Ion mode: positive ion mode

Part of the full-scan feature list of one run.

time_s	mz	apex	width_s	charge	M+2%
1114	337.814	1.1e1	10	-	-
1114	551.634	7.3e0	8	-	-
1114	802.472	6.1e0	8	-	-
1115	142.992	3.6e1	17	-	-
1115	483.717	1.1e1	9	-	-
1116	332.847	1.5e1	16	-	-
1116	178.994	1.1e1	20	-	-
1116	109.969	8.1e0	9	-	-
1116	593.633	8.1e0	10	-	-
1117	383.835	2.6e1	9	-	-
1117	388.839	1.8e1	5	-	-
1117	379.842	1.6e1	9	-	-
1117	441.756	9.6e0	7	-	-
1117	179.071	7.1e0	19	-	-
1117	602.637	7.1e0	10	-	-
1117	111.970	6.1e0	7	-	-
1118	144.988	1.5e1	11	-	-
1118	256.854	1.4e1	7	-	-
1118	437.749	1.1e1	8	-	-
1119	142.961	2.7e1	35	-	-
1119	137.964	2.5e1	15	-	-
1119	110.977	1.3e1	16	-	-
1120	108.959	9.1e0	7	-	-
1120	153.958	8.1e0	10	-	-
1121	302.857	2.4e1	7	-	-
1121	138.969	1.4e1	12	-	-
1121	223.988	1.1e1	20	-	-
1121	107.949	8.1e0	7	-	-
1121	432.751	8.1e0	8	-	-
1121	102.947	7.5e0	12	-	-
1121	833.470	5.1e0	8	-	-
1122	386.837	2.1e1	7	-	-
1122	144.960	2.1e1	12	-	-
1122	343.810	1.5e1	10	-	-
1122	344.808	1.3e1	27	-	-
1122	261.866	1.0e1	7	-	-
1123	453.773	1.3e1	8	-	-
1123	288.827	1.2e1	5	-	-
1124	246.865	8.1e0	8	-	-
1124	685.552	7.1e0	14	-	-
1125	155.007	1.8e1	7	-	-
1125	345.814	1.4e1	19	-	-
1125	299.849	1.1e1	10	-	-
1125	443.762	1.1e1	11	-	-
1126	182.962	4.5e1	12	-	-
1126	340.810	1.5e1	9	-	-
1127	489.721	1.4e1	10	-	-
1128	343.814	1.5e1	6	-	-
1129	281.051	2.9e1	12	-	-
1129	144.966	1.6e1	11	-	-
1129	223.062	1.6e1	10	-	-
1129	156.969	1.3e1	20	-	-
1129	286.849	1.1e1	8	-	-
1129	113.940	1.0e1	19	-	-
1129	178.993	1.0e1	10	-	-
1130	377.835	1.6e1	15	-	-
1130	335.814	8.1e0	9	-	-
1130	107.953	6.2e0	7	-	-
1131	342.809	1.7e1	8	-	-
1131	259.854	1.6e1	7	-	-
1131	260.880	1.6e1	19	-	-
1131	267.898	1.0e1	9	-	-
1132	125.967	2.1e1	12	-	-
1132	161.970	1.9e1	17	-	-
1133	221.084	1.1e1	10	-	-
1133	521.695	6.1e0	7	-	-
1134	297.084	3.4e1	18	-	-
1134	403.744	1.3e1	7	-	-
1134	538.715	3.2e0	6	-	-
1136	288.826	1.1e1	6	-	-
1137	140.954	2.6e1	36	-	-
1137	489.751	1.0e1	9	-	-
1138	281.047	2.5e1	5	-	-
1138	338.819	1.3e1	11	-	-
1138	119.971	9.9e0	4	-	-
1138	282.050	9.1e0	5	-	-
1138	179.070	9.1e0	23	-	-
1139	125.963	2.2e1	9	-	-
1139	116.952	1.8e1	31	-	-
1140	139.989	5.5e1	20	-	-
1140	185.986	2.1e1	29	-	-
1140	256.854	1.2e1	11	-	-
1140	340.818	1.0e1	11	-	-
1140	270.866	7.7e0	14	-	-
1141	128.031	1.0e1	17	-	-
1141	433.745	9.1e0	13	-	-
1141	107.950	7.1e0	9	-	-
1142	161.966	1.5e1	19	-	-
1142	138.975	1.5e1	20	-	-
1142	342.812	1.4e1	15	-	-
1142	304.846	1.2e1	8	-	-
1144	298.857	1.4e1	8	-	-
1144	341.814	1.4e1	14	-	-
1144	124.957	1.1e1	13	-	-
1144	126.972	1.1e1	7	-	-
1144	254.862	8.2e0	5	-	-
1144	110.977	6.8e0	6	-	-
1144	165.982	5.1e0	10	-	-
1145	495.714	1.0e1	8	-	-
1145	127.967	5.6e0	8	-	-
1146	118.941	1.0e1	12	-	-
1146	152.967	7.1e0	13	-	-
1146	586.699	4.1e0	7	-	-
1147	244.889	8.3e0	8	-	-
1147	100.507	3.0e0	8	-	-
1148	306.882	2.4e1	5	-	-
1148	382.834	2.0e1	12	-	-
1148	360.834	7.7e0	12	-	-
1149	114.958	4.8e1	19	-	-
1149	281.053	2.7e1	6	-	-
1149	117.981	1.3e1	14	-	-
1150	161.970	2.0e1	20	-	-
1150	339.816	1.5e1	19	-	-
1150	361.815	7.1e0	7	-	-
1150	296.872	6.9e0	7	-	-
1150	153.126	6.1e0	9	-	-
1151	115.963	3.1e1	28	-	-
1151	100.959	1.6e1	8	-	-
1151	107.951	8.0e0	9	-	-
1151	432.740	6.1e0	7	-	-
1151	245.885	6.1e0	16	-	-
1151	100.507	3.0e0	8	-	-
1152	147.950	3.7e1	14	-	-
1152	308.885	1.0e1	13	-	-
1152	515.673	3.7e0	6	-	-
1153	223.067	2.0e1	24	-	-
1153	185.983	2.0e1	9	-	-
1153	410.775	1.4e1	7	-	-
1153	283.051	6.7e0	8	-	-
1153	546.647	6.1e0	9	-	-
1154	160.984	9.1e0	7	-	-
1154	118.945	7.2e0	14	-	-
1155	116.955	2.5e1	4	-	-
1155	291.826	2.0e1	9	-	-
1155	236.945	8.1e0	7	-	-
1156	642.607	5.4e0	8	-	-
1157	281.049	3.1e1	10	-	-
1157	342.816	1.7e1	7	-	-
1157	250.855	9.1e0	11	-	-
1157	333.825	5.1e0	8	-	-
1158	142.959	1.7e1	9	-	-
1158	378.837	1.0e1	11	-	-
1158	607.642	8.1e0	7	-	-
1159	412.785	1.1e1	10	-	-
1160	262.865	1.9e1	10	-	-
1160	423.737	7.6e0	8	-	-
1161	100.955	1.1e1	10	-	-
1161	110.978	7.4e0	10	-	-
1161	335.811	6.4e0	8	-	-
1161	875.464	4.1e0	5	-	-
1162	126.969	1.3e1	6	-	-
1163	411.749	9.1e0	8	-	-
1164	105.960	1.3e1	11	-	-
1165	155.966	1.3e1	6	-	-
